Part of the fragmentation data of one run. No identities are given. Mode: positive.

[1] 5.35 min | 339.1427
87.044   501;
89.060   460;
100.112   752;
163.133   999;
210.149   510;
215.107   392;
227.175   473;
275.127   576;
276.727   608;
293.138   373;
305.137   491;
321.133   396;
323.149   546;
339.142   931

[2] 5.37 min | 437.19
227.107   273;
311.163   282;
313.143   285;
357.171   373;
373.166   284;
375.140   278;
375.184   294;
385.168   340;
401.161   302;
403.129   325;
403.184   377;
419.173   326;
421.140   374;
437.184   999

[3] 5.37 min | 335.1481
159.117   141;
185.096   134;
187.112   145;
215.107   136;
229.123   189;
243.139   194;
271.133   265;
275.128   136;
289.144   188;
317.139   271;
317.176   143;
318.137   193;
318.167   140;
335.148   999

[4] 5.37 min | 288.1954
107.086   30;
109.065   32;
146.096   47;
157.101   32;
183.117   36;
187.112   34;
197.132   32;
200.143   31;
201.127   35;
229.122   40;
243.138   51;
246.148   48;
271.133   34;
288.195   999

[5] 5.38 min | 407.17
114.091   211;
119.085   141;
239.144   142;
297.148   145;
325.143   151;
343.155   225;
371.148   148;
373.124   172;
373.167   184;
389.161   252;
390.155   210;
391.131   164;
391.184   158;
407.169   999

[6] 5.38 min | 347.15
95.049   115;
105.070   152;
107.086   136;
145.101   124;
147.080   113;
227.107   113;
241.122   117;
255.140   149;
301.143   199;
302.142   119;
329.138   174;
329.177   136;
330.136   145;
347.148   999

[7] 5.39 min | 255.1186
107.085   117;
109.065   102;
121.101   95;
135.080   102;
137.096   92;
139.112   104;
149.096   98;
177.091   129;
191.107   95;
195.101   130;
224.128   152;
237.112   105;
239.127   110;
255.120   999

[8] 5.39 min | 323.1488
115.075   500;
123.080   397;
139.075   406;
145.101   211;
217.123   301;
231.138   224;
259.133   371;
261.148   548;
277.143   260;
279.157   306;
305.138   453;
306.135   289;
307.153   251;
323.148   999

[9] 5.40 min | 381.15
171.117   306;
215.107   371;
229.122   387;
255.138   325;
301.143   442;
317.138   428;
319.155   395;
329.138   389;
345.133   388;
347.150   670;
363.142   435;
364.138   290;
365.160   592;
381.152   999

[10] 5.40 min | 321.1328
119.086   162;
145.101   158;
159.117   223;
171.117   164;
215.107   157;
229.123   190;
257.115   185;
257.155   161;
275.127   170;
303.123   236;
303.159   251;
304.157   273;
305.140   158;
321.132   999

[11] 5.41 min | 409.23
189.091   76;
215.107   62;
241.122   81;
281.184   130;
283.133   63;
301.143   81;
311.127   70;
329.138   99;
347.149   104;
357.133   62;
373.166   66;
375.144   175;
393.154   148;
409.231   999

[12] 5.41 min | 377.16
107.086   110;
171.117   122;
267.137   119;
271.134   123;
285.148   124;
313.143   199;
315.159   128;
317.139   122;
331.154   167;
341.138   118;
359.150   277;
360.144   178;
360.189   115;
377.158   999

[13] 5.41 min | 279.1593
95.086   255;
101.060   170;
107.049   109;
123.080   999;
139.075   862;
140.079   101;
155.070   162;
157.086   239;
165.074   110;
201.127   93;
233.154   94;
261.148   517;
262.150   150;
279.159   223

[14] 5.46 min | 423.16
283.132   249;
297.148   216;
313.143   233;
315.158   216;
325.143   282;
341.138   208;
343.154   319;
359.149   249;
361.166   299;
371.148   252;
389.161   449;
405.150   348;
407.176   359;
423.160   999

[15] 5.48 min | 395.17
271.132   329;
297.148   327;
315.158   500;
331.154   350;
333.133   431;
333.170   351;
343.154   418;
361.128   414;
361.165   642;
377.161   446;
378.157   326;
379.133   366;
379.181   420;
395.168   999

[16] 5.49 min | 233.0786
97.065   56;
105.070   48;
111.044   279;
115.075   243;
123.080   75;
129.054   116;
143.070   198;
151.075   145;
157.086   83;
161.081   224;
188.128   192;
193.131   999;
216.101   53;
233.078   654

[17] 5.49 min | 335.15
157.101   156;
164.071   184;
201.127   154;
215.107   155;
229.122   235;
243.138   195;
253.123   167;
257.116   162;
271.133   279;
289.143   282;
317.139   334;
318.135   210;
318.172   178;
335.148   999

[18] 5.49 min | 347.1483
83.049   113;
93.070   115;
157.101   121;
159.081   120;
171.116   138;
199.112   119;
213.127   114;
241.123   127;
255.139   133;
283.133   163;
301.143   246;
329.139   173;
330.137   116;
347.148   999

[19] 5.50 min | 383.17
259.133   545;
275.128   487;
285.148   464;
301.142   460;
303.122   623;
303.159   709;
321.133   675;
331.117   476;
331.154   707;
349.128   999;
349.165   922;
367.135   654;
367.179   728;
383.169   742

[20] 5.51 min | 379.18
89.060   372;
241.122   259;
255.138   278;
299.127   264;
315.159   280;
317.138   256;
333.137   251;
343.155   310;
345.134   331;
361.125   246;
361.165   424;
362.164   336;
363.142   333;
379.175   999

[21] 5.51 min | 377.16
109.065   104;
123.080   103;
215.107   102;
253.122   134;
271.133   134;
285.149   120;
313.144   144;
315.158   104;
331.155   156;
332.149   102;
341.136   107;
359.150   220;
360.146   161;
377.159   999

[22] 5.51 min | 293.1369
105.070   154;
115.075   273;
133.101   141;
159.116   185;
173.096   212;
187.112   193;
205.122   167;
229.122   192;
233.117   163;
247.132   205;
248.130   193;
275.129   250;
276.125   230;
293.137   999

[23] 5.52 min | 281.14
93.070   210;
107.086   236;
117.091   217;
119.085   212;
133.101   210;
161.096   225;
175.111   240;
203.107   283;
217.122   279;
235.131   230;
236.129   267;
263.128   365;
264.124   250;
281.137   999

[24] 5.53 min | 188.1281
88.112   238;
97.101   263;
105.070   212;
107.086   278;
113.060   195;
114.091   472;
125.096   315;
135.081   205;
143.085   354;
156.103   248;
161.096   255;
170.117   828;
174.113   543;
188.129   999

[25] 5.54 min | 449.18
107.086   166;
109.065   127;
119.086   141;
145.101   115;
151.076   126;
161.096   131;
173.096   123;
385.164   155;
387.181   150;
403.175   110;
415.175   123;
432.166   171;
447.346   118;
449.183   999

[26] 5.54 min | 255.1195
93.070   58;
107.086   66;
111.044   62;
119.085   65;
121.101   81;
123.080   65;
135.080   70;
149.096   68;
177.090   81;
193.122   70;
195.101   68;
237.112   61;
239.128   65;
255.120   999

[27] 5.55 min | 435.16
95.049   115;
123.080   117;
159.080   100;
163.075   106;
241.121   109;
355.152   100;
371.147   135;
373.161   110;
389.159   99;
401.160   171;
417.145   146;
417.193   103;
418.152   129;
435.160   999

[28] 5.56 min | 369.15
103.075   442;
171.117   417;
203.106   455;
243.138   469;
245.117   395;
271.132   480;
289.142   766;
305.138   513;
307.153   608;
317.138   690;
335.111   402;
335.149   999;
351.143   429;
353.160   779

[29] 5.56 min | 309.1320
101.060   420;
117.091   643;
133.101   446;
163.133   440;
166.123   488;
203.107   331;
217.124   319;
245.117   314;
263.128   331;
291.123   270;
291.159   368;
292.157   316;
293.137   303;
309.131   999

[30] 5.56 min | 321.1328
138.091   171;
145.101   171;
164.071   395;
171.117   169;
173.096   188;
229.122   180;
257.116   194;
257.155   182;
275.129   205;
285.148   197;
303.125   243;
303.158   275;
304.163   322;
321.131   999

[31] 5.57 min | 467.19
107.086   260;
119.086   269;
135.081   279;
147.080   263;
161.096   246;
227.106   251;
387.143   288;
387.181   258;
405.155   243;
415.176   289;
433.144   290;
433.196   415;
447.349   314;
467.193   999

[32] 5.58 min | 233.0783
111.044   147;
115.075   104;
129.055   64;
143.070   104;
151.075   80;
161.081   107;
193.131   999;
233.078   313

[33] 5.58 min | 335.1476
145.102   141;
183.117   162;
229.121   162;
243.138   165;
271.133   245;
273.148   158;
289.144   258;
299.127   143;
317.139   273;
317.175   149;
318.136   161;
318.173   146;
319.155   152;
335.148   999

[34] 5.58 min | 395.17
271.133   432;
313.143   440;
315.159   600;
331.154   599;
333.136   412;
333.166   419;
343.154   511;
359.149   419;
361.128   467;
361.165   809;
377.161   552;
379.132   433;
379.180   548;
395.168   999

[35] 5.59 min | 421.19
109.065   255;
183.117   255;
255.137   229;
267.138   227;
297.148   252;
339.161   284;
357.171   357;
359.149   345;
385.167   299;
387.138   316;
403.127   296;
403.181   378;
405.149   366;
421.189   999

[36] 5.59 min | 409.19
285.148   359;
299.127   359;
301.143   356;
313.143   390;
329.138   519;
329.174   395;
347.149   635;
373.165   392;
375.141   923;
375.187   413;
391.179   400;
392.176   396;
393.151   803;
409.193   999

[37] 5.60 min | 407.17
269.152   151;
283.132   191;
301.143   149;
315.158   167;
327.159   177;
329.138   152;
343.154   278;
345.134   160;
373.167   168;
389.159   324;
390.154   184;
391.132   163;
391.180   164;
407.169   999

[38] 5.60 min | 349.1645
157.102   212;
171.117   221;
225.128   226;
243.137   246;
257.153   242;
267.138   226;
271.133   232;
285.148   329;
303.158   281;
313.143   259;
331.118   218;
331.155   387;
332.151   375;
349.164   999

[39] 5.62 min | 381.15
157.101   341;
255.138   340;
257.117   338;
271.132   397;
299.128   368;
301.142   639;
317.138   493;
319.154   482;
329.138   409;
345.133   391;
347.149   762;
363.141   505;
365.159   753;
381.152   999

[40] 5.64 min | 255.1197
100.076   38;
107.086   48;
109.065   35;
111.044   39;
121.101   46;
123.081   43;
139.112   42;
149.096   51;
173.086   68;
177.091   44;
193.122   38;
195.102   49;
239.127   46;
255.120   999

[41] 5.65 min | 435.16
83.049   110;
109.065   123;
119.086   110;
145.101   116;
189.091   114;
297.149   111;
355.154   132;
371.148   111;
371.186   110;
373.163   180;
401.160   135;
417.148   155;
419.174   151;
435.159   999

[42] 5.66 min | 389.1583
105.070   80;
109.065   78;
119.085   84;
157.101   67;
159.080   80;
161.096   68;
175.112   66;
177.091   70;
241.123   68;
349.126   79;
371.147   131;
371.187   79;
372.145   74;
389.158   999

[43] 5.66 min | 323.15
119.086   266;
171.117   251;
203.107   240;
217.122   285;
231.138   299;
245.117   218;
259.133   351;
261.148   218;
277.143   255;
289.143   256;
305.138   347;
306.136   229;
307.153   281;
323.147   999

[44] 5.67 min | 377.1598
119.085   104;
157.102   112;
225.128   117;
243.138   104;
267.139   110;
271.132   127;
285.148   117;
313.143   184;
331.153   163;
359.149   275;
360.142   145;
360.186   137;
361.167   120;
377.158   999

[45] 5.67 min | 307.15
145.101   204;
159.117   155;
173.096   170;
201.128   190;
215.108   171;
230.118   181;
243.138   237;
258.112   240;
261.149   205;
262.145   189;
276.122   164;
289.142   361;
290.140   310;
307.152   999

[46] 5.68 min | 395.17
271.133   352;
297.148   322;
313.144   390;
315.159   464;
331.154   390;
343.154   375;
359.147   343;
361.127   411;
361.166   670;
377.159   452;
378.156   367;
379.134   418;
379.180   482;
395.168   999

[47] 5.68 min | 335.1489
81.070   173;
119.086   154;
135.081   145;
157.101   151;
215.107   165;
229.123   189;
243.137   215;
257.122   140;
271.133   267;
289.143   269;
317.139   291;
317.175   149;
319.154   165;
335.147   999

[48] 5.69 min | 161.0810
83.049   247;
84.960   52;
97.065   118;
101.060   130;
111.044   859;
112.047   68;
115.075   999;
116.079   92;
129.055   483;
130.058   43;
143.070   183;
144.082   69;
145.065   65;
161.081   107

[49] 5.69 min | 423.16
173.097   189;
297.148   213;
313.143   176;
325.142   164;
343.155   275;
359.147   219;
361.167   251;
371.149   204;
387.138   187;
389.159   375;
405.150   223;
406.205   217;
407.171   393;
423.158   999

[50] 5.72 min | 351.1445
157.101   244;
213.127   213;
259.133   278;
271.133   245;
287.128   236;
287.164   240;
289.144   302;
305.138   233;
317.139   291;
333.133   328;
333.170   274;
334.168   259;
335.149   400;
351.142   999

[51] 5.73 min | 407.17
109.065   158;
199.112   154;
241.122   148;
255.138   150;
283.132   163;
327.159   175;
343.154   190;
371.147   144;
373.123   145;
373.168   201;
389.159   264;
390.151   148;
391.183   194;
407.168   999

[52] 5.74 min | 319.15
136.076   172;
157.101   236;
159.117   193;
164.071   310;
171.117   247;
199.112   165;
213.128   196;
227.143   149;
255.139   250;
273.149   304;
283.133   173;
301.143   385;
302.140   233;
319.154   999

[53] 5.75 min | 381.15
136.076   492;
215.107   380;
229.123   360;
243.138   353;
271.133   379;
301.143   488;
317.139   492;
319.154   530;
329.138   488;
335.149   389;
347.149   860;
363.143   518;
365.160   836;
381.152   999

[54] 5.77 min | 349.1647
109.065   188;
157.101   205;
171.117   232;
173.096   167;
229.122   180;
243.138   197;
257.154   188;
285.148   290;
303.158   281;
313.143   214;
331.154   392;
332.152   282;
333.170   182;
349.164   999

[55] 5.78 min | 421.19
89.060   167;
107.086   176;
119.086   220;
133.101   175;
145.101   172;
341.175   199;
343.155   186;
357.170   257;
359.145   260;
387.136   198;
387.188   232;
403.177   263;
405.150   297;
421.185   999

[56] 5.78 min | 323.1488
145.101   212;
157.101   234;
171.117   227;
189.091   193;
217.122   254;
231.139   222;
245.117   197;
259.133   298;
277.143   228;
305.138   384;
306.135   216;
306.172   195;
307.154   207;
323.147   999

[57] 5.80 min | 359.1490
93.070   480;
95.086   459;
107.086   432;
109.065   549;
132.048   571;
213.128   579;
255.138   500;
269.154   432;
283.133   487;
297.148   865;
315.159   917;
316.158   446;
343.155   999;
344.151   787

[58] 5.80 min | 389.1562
83.049   73;
93.070   80;
95.049   77;
97.065   83;
107.085   102;
119.086   80;
123.081   78;
173.096   72;
309.134   79;
325.144   88;
343.153   113;
371.147   126;
372.183   95;
389.158   999

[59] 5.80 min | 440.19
95.049   482;
109.065   451;
119.085   386;
135.080   399;
341.176   405;
345.134   475;
359.149   652;
363.143   424;
377.160   616;
387.139   563;
387.189   475;
405.150   999;
405.193   438;
423.158   605

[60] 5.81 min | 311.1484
101.060   658;
102.063   385;
109.065   316;
119.085   335;
123.081   298;
133.101   288;
187.112   340;
205.122   408;
231.138   333;
247.132   427;
277.143   482;
293.138   460;
295.153   534;
311.146   999

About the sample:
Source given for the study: environmental samples
Instrument: Q Exactive
Preparation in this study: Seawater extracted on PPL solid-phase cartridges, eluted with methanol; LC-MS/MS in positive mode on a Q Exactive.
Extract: PPL solid-phase extraction
Method: positive mode
Material: seawater dissolved organic matter
Data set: Marine DOM Hawaii K-Bay Survey
Accession: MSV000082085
